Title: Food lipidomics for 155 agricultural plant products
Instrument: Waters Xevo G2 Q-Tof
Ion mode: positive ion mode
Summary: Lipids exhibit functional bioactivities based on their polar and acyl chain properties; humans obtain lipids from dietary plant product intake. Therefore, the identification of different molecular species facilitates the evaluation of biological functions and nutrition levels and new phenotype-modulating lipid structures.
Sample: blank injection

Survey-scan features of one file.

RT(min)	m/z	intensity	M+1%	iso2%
10.54	195.116	1.8e2	-	-
10.55	139.049	1.5e2	-	-
10.55	169.128	2.3e2	-	-
10.55	173.123	2.1e2	-	-
10.55	450.340	1.9e2	-	-
10.56	171.134	2.7e2	-	-
10.56	209.086	1.6e2	-	-
10.57	158.152	2.9e2	-	-
10.57	171.107	1.3e2	-	-
10.57	427.372	2.7e2	-	-
10.57	714.494	1.5e2	-	-
10.57	228.193	1.4e2	-	-
10.58	243.025	2.0e2	-	-
10.58	151.127	1.7e2	-	-
10.58	315.187	1.4e2	-	-
10.58	129.102	2.4e2	-	-
10.58	688.494	1.7e2	-	-
10.59	209.078	2.3e2	-	-
10.60	279.098	1.7e2	-	-
10.60	156.114	1.3e2	-	-
10.60	449.330	1.8e2	-	-
10.60	169.086	1.8e2	-	-
10.60	936.879	1.6e2	-	-
10.60	139.124	2.2e2	-	-
10.61	130.053	1.8e2	-	-
10.61	223.063	1.7e2	-	-
10.61	207.159	3.2e2	-	-
10.62	198.155	2.6e2	-	-
10.62	688.465	1.4e2	-	-
10.62	223.169	1.4e2	-	-
10.63	129.096	3.2e2	-	-
10.63	171.144	4.9e2	-	-
10.63	413.263	3.2e2	-	-
10.63	279.094	1.6e2	-	-
10.63	130.048	2.1e2	-	-
10.64	169.137	1.8e2	-	-
10.64	371.098	1.5e2	-	-
10.64	279.156	3.4e2	-	-
10.65	342.269	1.9e2	-	-
10.65	329.246	1.4e2	-	-
